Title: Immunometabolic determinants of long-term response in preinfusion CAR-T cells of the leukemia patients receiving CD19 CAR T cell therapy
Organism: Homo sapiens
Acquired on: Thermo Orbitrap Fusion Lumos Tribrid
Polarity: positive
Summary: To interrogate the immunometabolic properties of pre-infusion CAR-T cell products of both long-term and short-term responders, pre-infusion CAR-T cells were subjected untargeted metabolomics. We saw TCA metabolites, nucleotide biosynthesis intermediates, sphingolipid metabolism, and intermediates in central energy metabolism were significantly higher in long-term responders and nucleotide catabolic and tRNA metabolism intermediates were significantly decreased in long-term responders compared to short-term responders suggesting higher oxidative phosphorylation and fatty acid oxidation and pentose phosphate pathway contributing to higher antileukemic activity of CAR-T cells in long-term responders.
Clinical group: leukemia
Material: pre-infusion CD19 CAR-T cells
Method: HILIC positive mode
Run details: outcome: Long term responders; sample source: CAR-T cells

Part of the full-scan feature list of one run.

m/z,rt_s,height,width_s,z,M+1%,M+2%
71.0603,310,5.4e5,5,-,-,-
337.1427,310,4.9e5,16,-,-,-
408.1799,310,1.3e5,12,-,-,-
138.0491,310,1.2e5,6,-,-,-
137.0588,310,1.2e5,132,-,-,-
83.0603,311,6.8e5,8,-,-,-
98.0712,313,1.0e6,2,-,-,-
124.0869,313,2.3e5,2,-,-,-
236.1759,313,1.1e5,8,-,-,-
96.0443,315,2.8e5,6,-,-,-
95.0603,315,2.4e5,5,-,-,-
101.1073,315,2.1e5,5,-,-,-
98.0712,317,6.5e5,2,-,-,-
170.1287,317,2.0e5,5,-,-,-
122.0964,317,8.1e5,8,-,-,-
156.1131,317,2.2e5,6,-,-,-
75.0999,318,3.5e5,4,-,-,-
178.2848,318,1.6e5,4,-,-,-
104.1069,319,5.3e5,4,-,-,-
97.0759,319,3.4e5,3,-,-,-
100.0756,319,2.5e5,3,-,-,-
87.0916,320,5.1e5,5,-,-,-
96.0443,320,3.2e5,9,-,-,-
97.0759,321,3.5e5,4,-,-,-
95.0603,321,2.9e5,11,1,7,-
90.0913,322,2.9e5,36,-,-,-
138.0490,322,2.7e5,3,-,-,-
83.0603,323,6.3e5,8,-,-,-
100.0756,323,2.6e5,9,-,-,-
87.0916,325,4.8e5,4,-,-,-
117.1134,325,2.0e5,4,-,-,-
153.0904,326,1.0e5,6,-,-,-
327.1413,326,6.2e5,5,1,11,-
537.1660,326,2.7e5,150,-,-,-
138.0427,327,2.8e5,5,-,-,-
104.0706,327,2.5e5,47,-,-,-
291.0701,327,1.8e5,5,-,-,-
83.0603,328,6.1e5,7,-,-,-
97.0759,330,2.7e5,3,-,-,-
283.0500,330,3.5e5,11,-,-,-
501.0538,330,1.4e5,10,-,-,-
101.0709,331,6.2e5,3,-,-,-
714.0647,331,2.4e5,11,-,-,-
707.0754,331,2.2e5,15,-,-,-
181.0377,331,2.0e5,11,-,-,-
721.0546,331,1.5e5,16,-,-,-
497.0598,331,1.3e5,11,-,-,-
554.0569,332,2.1e5,11,-,-,-
89.0345,332,1.1e5,13,-,-,-
177.0435,333,6.1e5,11,-,-,-
336.0533,333,2.3e5,14,-,-,-
551.0615,333,1.8e5,12,-,-,-
342.0444,333,1.8e5,11,-,-,-
391.0535,333,1.3e5,11,-,-,-
365.5504,333,1.1e5,7,-,-,-
129.1022,333,4.1e5,14,-,-,-
104.1025,333,2.4e5,4,-,-,-
81.0446,333,2.3e5,5,-,-,-
114.1025,333,1.0e5,9,-,-,-
709.0724,335,1.1e6,14,-,-,-
179.0406,335,6.4e5,11,-,-,-
338.0504,335,6.1e5,11,-,-,-
285.0471,335,6.0e5,11,-,-,-
340.0473,335,5.0e5,11,-,-,-
719.0575,335,4.8e5,12,-,-,-
287.0441,335,4.1e5,13,-,-,-
96.0443,335,3.5e5,9,-,-,-
121.0841,335,3.3e5,8,1,10,-
552.0600,335,3.2e5,9,-,-,-
553.0586,335,2.6e5,9,-,-,-
712.0676,335,2.4e5,11,-,-,-
207.1129,335,2.3e5,6,-,-,-
499.0570,335,2.2e5,11,-,-,-
446.0538,335,1.9e5,11,1,34,63
246.1700,335,1.8e5,3,-,-,-
444.0568,335,1.7e5,12,-,-,-
555.0554,335,1.6e5,11,1,58,23
607.0601,335,1.6e5,8,1,36,51
339.0487,335,1.5e5,11,-,-,-
550.0629,335,1.5e5,7,-,-,-
289.0412,335,1.4e5,11,-,-,-
393.0506,335,1.3e5,7,-,-,-
605.0633,335,1.2e5,11,-,-,-
209.1134,335,1.1e5,6,-,-,-
658.0663,335,1.0e5,10,-,-,-
178.2837,336,1.7e5,3,-,-,-
156.1131,337,2.1e5,9,-,-,-
120.0807,337,1.6e5,10,-,-,-
97.0759,337,3.2e5,5,-,-,-
98.0712,338,9.2e5,2,-,-,-
88.0756,338,3.5e5,9,-,-,-
269.9764,339,1.7e5,6,-,-,-
347.9538,339,1.3e5,4,1,26,-
83.0603,339,5.8e5,10,-,-,-
96.0443,339,3.6e5,9,-,-,-
97.0759,340,3.8e5,2,-,-,-
152.0706,340,4.1e5,7,1,9,-
170.1287,340,1.4e5,12,-,-,-
124.0869,341,2.9e5,6,-,-,-
81.0446,341,2.8e5,8,-,-,-
119.0896,341,1.8e5,15,-,-,-
178.2850,341,1.5e5,3,-,-,-
173.1284,341,5.5e5,140,-,-,-
87.0916,341,4.4e5,6,-,-,-
97.0759,341,4.2e5,3,-,-,-
95.0603,341,2.8e5,12,-,-,-
408.1798,341,1.4e5,6,1,25,-
328.1237,341,1.1e5,6,-,-,-
122.0964,342,7.6e5,11,-,-,-
337.1427,342,3.6e5,7,1,15,-
130.1590,342,7.4e5,27,-,-,-
111.0552,342,2.4e5,27,-,-,-
392.2464,342,1.4e5,23,-,-,-
112.0505,343,5.1e5,6,-,-,-
100.0756,343,2.4e5,20,-,-,-
193.0019,343,2.4e5,6,-,-,-
207.0175,343,1.8e5,6,-,-,-
80.9478,343,1.3e5,3,-,-,-
359.1245,343,1.2e5,3,-,-,-
176.1394,343,2.1e5,6,-,-,-
122.0964,345,7.2e5,4,-,-,-
153.0902,345,5.5e5,5,1,4,32
117.1134,345,5.4e5,6,1,5,-
156.0066,345,2.6e5,3,-,-,-
175.0286,345,1.6e5,3,-,-,-
291.1076,345,1.5e5,3,-,-,-
197.0332,345,1.2e5,3,-,-,-
173.0331,346,4.5e5,3,-,-,-
214.0597,346,1.8e5,3,-,-,-
237.0474,346,1.5e5,3,-,-,-
531.2064,346,1.3e5,3,-,-,-
95.0603,347,2.4e5,2,-,-,-
302.1461,347,2.0e5,5,1,13,-
99.0552,347,2.3e5,3,-,-,-
87.0916,348,4.6e5,5,-,-,-
112.0505,349,1.0e6,6,1,4,-
124.0869,349,5.8e5,5,1,6,-
266.0748,349,5.3e5,5,1,9,-
244.0929,349,5.2e5,7,1,12,-
97.0760,350,3.5e5,3,-,-,-
235.0124,350,1.3e5,5,-,-,-
83.0603,351,5.9e5,12,-,-,-
191.0486,351,3.1e5,6,-,-,-
165.9910,351,1.2e5,14,-,-,-
87.0916,352,4.9e5,4,-,-,-
129.1022,352,3.6e5,11,-,-,-
114.1025,352,2.4e5,12,-,-,-
197.1284,352,1.0e5,32,-,-,-
100.0868,352,3.9e5,2,-,-,-
337.1427,352,3.0e5,23,-,-,-
101.0709,354,6.8e5,5,1,6,-
208.9344,354,1.1e5,18,-,-,-
210.1004,354,1.1e5,20,-,-,-
83.0603,355,5.5e5,3,-,-,-
71.0603,355,1.8e5,4,-,-,-
97.0760,356,4.2e5,10,-,-,-
118.1226,356,3.0e5,7,-,-,-
80.9478,356,1.8e5,11,-,-,-
536.1653,356,5.6e5,200,-,-,-
96.0443,356,3.3e5,12,-,-,-
132.1018,356,3.1e5,8,-,-,-
122.0811,356,2.1e5,10,-,-,-
83.0603,357,5.9e5,5,-,-,-
119.0684,357,3.8e5,2,-,-,-
120.1019,357,1.6e5,5,-,-,-
264.1595,357,1.6e5,14,-,-,-
103.0865,357,1.2e6,4,1,4,-
252.0197,357,5.1e5,35,-,-,-
90.0913,357,3.1e5,14,-,-,-
104.0706,357,2.6e5,15,-,-,-
210.9931,357,2.1e5,38,-,-,-
118.0651,358,5.8e5,3,-,-,-
89.0345,358,2.9e5,3,-,-,-
229.0038,358,1.3e5,26,-,-,-
140.0018,359,6.5e5,6,-,-,-
106.0862,359,1.1e5,19,-,-,-
101.0709,359,7.2e5,10,-,-,-
132.0524,359,5.0e5,4,-,-,-
395.1956,359,3.1e5,11,-,-,-
152.0473,359,2.7e5,16,-,-,-
422.1957,359,2.0e5,11,-,-,-
191.0849,359,1.2e5,5,-,-,-
108.0524,361,6.7e5,5,-,-,-
87.0916,361,5.1e5,5,-,-,-
205.0971,361,7.5e5,6,-,-,-
83.0603,361,5.8e5,4,-,-,-
167.0969,361,5.4e5,10,1,11,-
408.1798,361,2.4e5,14,1,19,-
121.0799,361,2.1e5,7,-,-,-
167.1028,361,2.0e5,8,-,-,-
159.0916,361,1.8e5,5,-,-,-
121.0891,362,3.9e5,10,-,-,-
121.0917,362,1.1e5,9,-,-,-
188.0707,363,6.4e5,5,-,-,-
310.9790,363,1.1e5,11,-,-,-
684.2026,363,1.0e5,41,-,-,-
118.0651,363,1.1e6,8,-,-,-
122.0962,363,8.7e5,3,-,-,-
132.0524,363,8.2e5,6,1,11,-
115.0865,363,8.0e5,5,-,-,-
